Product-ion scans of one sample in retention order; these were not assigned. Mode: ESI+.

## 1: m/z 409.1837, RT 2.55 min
121.0654:6 123.0049:5 127.8817:5 139.0751:6 144.1138:6 151.0714:5 160.0633:6 165.0635:5 178.0742:5 215.0703:6 243.1060:6 243.1370:4 252.0164:7 268.0694:7 320.1042:5 338.1193:5 344.9981:5 390.1574:5 393.0536:5 407.1223:5 407.1883:100 409.1817:69

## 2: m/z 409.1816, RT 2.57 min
123.0729:2 135.0774:2 140.0723:2 149.0944:2 154.9422:3 166.1197:2 183.0650:2 235.0594:2 248.0718:2 253.1274:2 273.0545:2 278.1142:2 331.1603:2 332.0359:2 343.2579:2 365.0643:3 371.0692:2 390.1614:2 407.1108:2 407.1390:3 407.1880:44 409.1851:100

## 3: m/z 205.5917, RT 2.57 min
117.0409:11 118.0400:10 120.0016:6 126.0397:23 139.0496:12 145.0997:6 155.0692:6 161.0611:28 163.0251:8 169.0348:6 169.0796:9 175.1156:9 181.0379:7 181.0645:11 183.0766:100 187.0238:8 189.0441:5 190.0402:6 204.0061:15

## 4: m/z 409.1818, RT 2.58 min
349.1782:12 350.1837:4 407.1873:99 409.1816:100

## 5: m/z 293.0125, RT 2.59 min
79.0512:14 85.0625:8 110.0701:6 123.1130:6 140.1404:4 152.0608:6 160.0818:6 165.0074:10 178.0432:8 192.9780:7 196.1176:7 199.0232:4 231.1224:4 273.1702:7 274.1484:6 276.9203:6 293.0105:100

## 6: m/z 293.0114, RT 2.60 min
102.0934:6 113.0971:8 116.0259:8 125.1223:5 126.0125:8 128.0510:5 133.0806:6 134.0581:10 143.0950:6 168.9599:9 187.0109:9 205.0871:10 207.0134:6 223.1064:7 226.0319:8 247.0627:7 251.0967:6 278.0514:7 291.0624:7 291.0955:7 291.1693:6 293.0121:100

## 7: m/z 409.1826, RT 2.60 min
349.1801:11 407.1874:100 409.1845:14

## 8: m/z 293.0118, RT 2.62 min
79.0185:4 131.9506:7 154.0887:6 193.1351:7 200.1358:4 239.9865:3 255.1149:4 255.1491:3 266.0060:5 272.8807:4 290.0068:3 293.0104:100

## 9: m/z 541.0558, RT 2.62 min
108.0417:4 156.0098:57 157.0131:6 269.1331:4 271.0301:100 272.0298:13 273.0226:11

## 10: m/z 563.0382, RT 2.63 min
293.0118:100 294.0149:9 295.0055:12 311.0200:6 481.2711:12 544.2811:3

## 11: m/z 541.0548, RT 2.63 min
156.0097:51 157.0122:6 271.0290:100 272.0357:16 273.0258:6 295.0082:4 459.2812:5

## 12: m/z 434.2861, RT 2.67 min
89.0580:29 133.0839:32 177.1098:17 221.1368:6 371.2269:3 415.2527:100 416.2569:26 417.2575:6 432.2793:34

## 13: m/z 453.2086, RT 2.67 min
84.0787:2 180.0968:2 213.0812:2 225.1105:2 236.1265:2 248.9480:2 251.0848:2 255.1097:2 281.1197:2 292.9972:2 295.7672:2 310.1447:2 346.1860:3 393.1129:2 394.2504:2 395.0772:3 405.1425:2 421.1214:2 442.1016:2 451.1524:2 451.2170:31 453.2062:100

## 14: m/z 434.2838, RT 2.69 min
89.0579:27 133.0838:33 177.1099:18 221.1362:6 371.2248:3 415.2525:100 416.2552:23 417.2582:5 432.2791:36

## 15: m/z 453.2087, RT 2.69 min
166.0733:2 179.0025:2 179.0820:1 251.1172:1 256.0551:2 275.1141:2 301.0320:1 321.2024:1 329.0744:1 329.7939:1 363.0785:1 391.1862:1 393.2070:2 394.2166:2 395.1646:2 405.2170:1 435.2010:1 451.1400:2 451.2146:43 453.2091:100

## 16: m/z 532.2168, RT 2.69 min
182.0824:6 219.0801:5 231.0638:7 233.0616:10 237.0909:10 269.0842:6 275.0368:8 275.0829:16 278.0624:6 281.0667:7 293.0785:7 297.1123:7 325.1059:12 327.0774:6 342.1092:11 403.0710:6 431.3282:14 458.1271:7 473.1435:97 474.1024:7 474.1459:31 532.2161:100

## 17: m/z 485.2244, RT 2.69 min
79.8865:12 120.0772:17 124.0282:11 127.0365:11 132.0850:13 143.0661:10 173.0744:9 180.1001:17 181.1036:15 195.1316:11 247.0816:10 258.1648:9 262.1895:11 296.1531:22 310.0761:10 363.2103:16 368.0355:10 423.2295:100 424.2290:23 459.1100:10 483.2568:10 485.2312:25

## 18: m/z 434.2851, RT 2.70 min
89.0579:28 133.0838:34 177.1103:17 221.1364:6 327.1987:3 371.2257:3 415.2526:100 416.2564:23 417.2591:4 432.2790:34

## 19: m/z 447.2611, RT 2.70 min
87.0422:10 89.0583:30 103.0372:29 131.0665:9 133.0842:19 147.0625:8 163.0957:4 175.0935:4 177.1105:21 191.0888:7 221.1365:9 235.1127:6 327.1917:5 341.1750:3 383.2283:5 393.2061:9 411.2169:7 415.2561:4 429.2320:100 430.2348:21 431.2307:3 447.2584:10

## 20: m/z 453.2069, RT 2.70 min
393.2082:12 451.2133:100 453.2094:42

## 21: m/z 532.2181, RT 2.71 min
111.0936:5 151.0692:5 195.0684:6 234.0649:5 254.0982:5 265.0817:8 275.0855:9 276.0875:6 293.0756:6 297.1184:9 323.0903:7 325.1066:14 329.1011:9 356.1199:5 413.1177:8 427.1403:5 457.7585:7 473.0886:7 473.1440:98 474.1496:16 475.1481:9 532.2169:100

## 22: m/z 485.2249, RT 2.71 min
126.0836:7 130.0493:6 131.0826:6 180.0995:15 233.0704:8 247.1816:6 271.1797:6 290.0631:6 297.1326:6 298.1434:9 299.1725:6 316.1711:9 333.1649:6 350.1999:7 363.1989:18 423.1849:6 423.2301:100 424.2299:19 425.2330:9 469.1218:6 482.1604:6 485.2239:21

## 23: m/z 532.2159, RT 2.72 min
85.0249:4 156.0842:6 177.0349:5 219.0795:9 231.0648:17 253.0785:4 261.0661:6 265.0839:10 275.0879:11 284.0676:5 294.0909:8 298.0833:6 324.0946:5 325.1031:6 327.0934:4 342.1048:15 357.0842:5 449.0211:4 473.1437:71 474.1470:37 475.1508:7 532.2145:100

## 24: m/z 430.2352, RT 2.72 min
89.0579:42 103.0377:4 133.0840:39 177.1099:19 221.1377:9 327.1996:4 415.2523:100 416.2530:12

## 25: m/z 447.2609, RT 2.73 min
87.0404:5 89.0568:16 103.0369:23 131.0661:3 133.0842:26 147.0647:9 175.0953:4 177.1088:10 191.0921:9 235.1157:8 236.1184:3 383.2272:8 411.2185:3 429.1819:5 429.2318:100 430.2337:23 431.2359:6 447.2671:10

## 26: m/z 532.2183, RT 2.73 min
143.0305:7 231.0667:6 234.0639:4 241.0477:4 247.0776:4 275.0860:7 282.0794:7 293.0749:7 297.1111:12 309.0613:4 311.0764:4 325.0769:4 325.1113:4 327.0807:5 339.0948:4 342.1025:10 429.1107:5 472.1365:5 473.1468:89 473.2084:4 474.1480:30 532.2170:100

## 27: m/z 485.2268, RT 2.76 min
181.1055:4 244.1278:3 423.2282:19 467.2231:3 481.2632:3 482.2657:100 483.2677:34 485.2201:3

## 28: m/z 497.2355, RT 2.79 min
176.1161:2 271.1442:3 325.0881:2 437.2348:4 495.2391:60 497.2363:100

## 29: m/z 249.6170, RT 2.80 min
92.0556:18 93.0655:20 120.9943:21 139.0505:49 140.0531:20 145.0151:46 145.1023:18 149.0889:20 152.0556:30 153.0249:20 161.0613:46 163.0268:39 183.0797:22 189.0444:39 191.1368:20 195.1336:35 205.0874:88 207.0517:64 218.0923:28 225.0617:23 227.0998:74 233.0678:100

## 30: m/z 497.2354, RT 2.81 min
437.2316:13 495.2410:100 497.2379:50

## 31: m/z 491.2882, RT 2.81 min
87.0422:13 89.0574:35 103.0369:50 131.0682:5 133.0845:39 147.0654:13 163.0920:6 177.1110:28 178.1167:5 191.0890:8 221.1335:5 235.1124:12 265.1660:9 295.1756:5 309.1841:6 345.1512:7 415.2509:5 427.2532:8 437.2348:9 473.2562:100 474.2565:17 491.2865:34

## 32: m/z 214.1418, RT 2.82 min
83.0840:19 107.0868:5 125.9835:3 126.0895:100 127.0954:5 131.0806:4 133.1004:3 135.1153:10 145.9971:3 149.0584:5 150.1250:5 166.9790:6 168.1377:6 192.0148:5 195.1288:4 196.1287:14 202.0375:5 214.1400:82

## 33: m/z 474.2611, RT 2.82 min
89.0577:28 133.0838:34 177.1098:15 221.1351:4 459.2800:100 460.2836:14

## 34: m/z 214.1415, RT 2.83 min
83.0839:22 84.0861:2 98.0957:2 125.0922:3 126.0888:60 127.0912:2 140.1444:3 144.9926:3 157.0957:2 161.0953:4 169.1299:3 170.9440:3 171.0632:2 178.1197:3 179.1060:7 195.0248:2 196.1313:24 197.0088:3 197.1146:2 214.1420:100

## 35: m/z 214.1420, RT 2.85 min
83.0840:14 84.0860:2 93.0704:3 123.0412:2 125.9849:2 126.0891:61 127.0931:10 151.1007:2 168.1326:6 172.0154:3 172.9585:2 173.9914:4 174.9696:3 181.0779:2 188.0547:3 194.0953:2 196.1316:24 197.1328:7 214.1419:100

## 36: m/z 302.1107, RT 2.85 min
119.0603:10 137.0442:3 138.0535:7 139.0573:4 147.0570:3 148.0631:3 148.9980:2 149.0686:44 150.0739:4 151.0707:2 152.0682:10 153.0768:27 165.0617:26 166.0720:3 171.1149:4 190.0734:2 253.2060:3 267.0724:2 271.1905:2 284.1034:3 285.1457:2 302.1105:100

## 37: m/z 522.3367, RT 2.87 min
89.0580:39 133.0839:42 134.0864:3 177.1099:21 221.1367:6 265.1620:4 503.3056:100 504.3093:23 505.3115:4 520.3320:95 522.3372:5

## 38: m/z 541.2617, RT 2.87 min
134.0997:1 241.1892:1 281.8797:2 286.9775:2 304.0421:1 306.9895:1 331.1682:1 365.4061:2 381.0912:1 384.9972:2 400.1584:1 428.1975:1 430.9188:1 440.4725:2 441.4634:1 447.0974:1 481.9493:2 523.2783:1 524.4448:1 539.1907:2 539.2695:18 541.2610:100

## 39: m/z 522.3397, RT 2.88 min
89.0579:27 133.0838:32 177.1100:17 221.1364:6 265.1616:4 503.3053:97 504.3087:22 505.3123:4 520.3317:100 522.3377:5

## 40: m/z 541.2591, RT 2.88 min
481.2616:6 539.2676:60 541.2619:100

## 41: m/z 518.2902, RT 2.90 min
87.0419:3 89.0580:43 133.0835:36 177.1102:21 221.1377:4 265.1630:5 503.3052:100 504.3084:16

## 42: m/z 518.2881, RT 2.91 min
87.0419:4 89.0579:43 103.0380:5 133.0838:37 177.1102:21 221.1343:4 265.1631:4 309.1890:3 459.2772:3 503.3054:100 504.3101:16

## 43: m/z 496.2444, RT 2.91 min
120.0494:4 149.0613:4 157.0380:6 161.0570:6 174.0558:4 175.0366:12 192.0619:4 196.1328:4 217.1022:4 231.1553:4 232.0941:6 254.1335:4 257.0415:4 265.0501:4 307.0491:4 309.0708:8 351.0849:6 382.1726:4 408.1427:34 409.1444:16 458.0545:4 496.2409:100

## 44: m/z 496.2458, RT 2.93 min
147.0450:8 149.0602:9 163.0430:5 173.1216:6 175.0388:26 176.0429:4 185.0593:4 190.0448:5 246.1132:4 251.0345:5 255.0232:5 265.0801:4 295.0885:6 351.0840:7 390.2518:5 408.0494:6 408.1407:7 409.1474:6 414.1258:4 478.2898:5 479.2046:6 496.2406:100

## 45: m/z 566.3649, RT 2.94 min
89.0579:19 133.0836:24 177.1099:12 221.1364:4 547.3318:58 548.3350:16 549.3384:4 564.3587:100 566.3661:5

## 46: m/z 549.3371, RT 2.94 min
87.0418:11 89.0578:61 131.0667:5 133.0837:82 134.0869:5 175.0949:4 177.1099:39 221.1376:14 265.1622:9 309.1861:5 397.2450:3 415.2609:3 441.2681:3 459.2767:4 503.3046:5 547.3328:100 549.3314:5

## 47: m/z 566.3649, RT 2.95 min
89.0581:20 133.0838:26 177.1100:11 221.1365:4 547.3318:61 548.3345:15 549.3381:3 564.3583:100 566.3643:6

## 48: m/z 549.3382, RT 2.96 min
87.0427:8 89.0580:73 131.0676:6 133.0837:91 134.0869:6 175.0943:5 177.1101:46 221.1365:18 265.1627:10 283.1737:5 309.1856:7 327.1950:4 353.2152:5 397.2361:4 459.2758:6 503.3018:5 547.3319:100 549.3436:6

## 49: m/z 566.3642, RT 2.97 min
89.0580:20 133.0838:23 177.1099:11 221.1362:4 547.3316:60 548.3347:15 549.3367:4 564.3584:100 566.3624:6

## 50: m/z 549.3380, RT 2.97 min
87.0419:5 89.0582:61 131.0680:7 133.0837:85 134.0862:5 175.0936:6 177.1100:51 178.1131:6 221.1367:15 265.1638:10 309.1896:6 353.2164:3 459.2796:4 503.3055:5 547.3329:100 549.3344:5

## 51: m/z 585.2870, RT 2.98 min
525.2911:8 583.2936:100 585.2914:50

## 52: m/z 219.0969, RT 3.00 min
91.0493:6 117.9586:7 149.0129:6 162.0988:8 169.0476:6 186.8772:5 194.0871:8 194.9371:7 199.1317:5 219.0950:100

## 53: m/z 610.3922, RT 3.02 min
87.0427:3 89.0579:28 133.0843:27 177.1096:10 591.3582:44 592.3627:12 608.3853:100 610.3906:7

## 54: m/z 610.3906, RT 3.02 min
89.0579:20 133.0842:22 177.1096:8 221.1355:3 591.3582:41 592.3623:12 608.3847:100 610.3904:8

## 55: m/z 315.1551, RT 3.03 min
89.0580:13 107.0834:4 109.0213:3 124.0777:4 133.0835:7 134.0842:3 148.0566:3 163.0270:3 166.0881:6 174.0733:4 177.1142:4 189.0421:4 207.0510:3 210.1137:6 233.0678:11 251.0796:3 265.1695:3 277.0970:7 280.1898:3 293.1460:13 296.1820:3 315.1563:100

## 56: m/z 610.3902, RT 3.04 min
89.0580:16 133.0840:18 177.1104:8 591.3577:39 592.3633:12 608.3853:100 610.3908:6

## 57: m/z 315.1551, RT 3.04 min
80.0523:5 87.0477:4 89.0579:29 133.0844:16 144.0701:3 145.0172:6 166.0895:4 177.1080:6 188.0980:11 196.8024:4 207.0544:4 210.1047:3 232.1308:3 233.0732:8 240.1122:8 251.0788:5 277.0983:5 293.1423:18 296.1811:5 296.6845:5 301.1618:4 315.1541:100

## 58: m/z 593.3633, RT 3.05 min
87.0420:9 89.0582:56 131.0672:6 133.0840:65 175.0916:3 177.1097:37 178.1144:4 221.1362:16 265.1635:10 309.1847:5 327.1972:3 353.2196:6 397.2456:5 441.2702:3 503.3051:4 547.3274:4 591.3589:100 593.3636:6

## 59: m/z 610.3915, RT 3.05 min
89.0580:15 133.0838:19 177.1103:8 591.3580:40 592.3618:10 593.3637:3 608.3852:100 610.3917:6

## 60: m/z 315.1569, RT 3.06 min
79.0531:7 89.0573:11 124.0732:5 133.0836:12 144.0768:7 145.0162:7 166.0811:11 183.0750:6 189.0413:14 204.9824:5 207.0503:6 218.0988:9 221.1307:6 232.1210:5 233.0688:13 251.0829:13 275.1176:6 280.1299:10 283.1299:6 284.1320:5 294.1406:6 315.1552:100

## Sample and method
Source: Homo sapiens
Acquired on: maXis impact HD
Study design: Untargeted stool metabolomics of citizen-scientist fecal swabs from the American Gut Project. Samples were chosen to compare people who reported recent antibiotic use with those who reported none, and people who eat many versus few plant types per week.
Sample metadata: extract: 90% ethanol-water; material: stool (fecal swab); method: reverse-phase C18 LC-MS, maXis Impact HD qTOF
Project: American Gut Phase 1 - Metabolomics
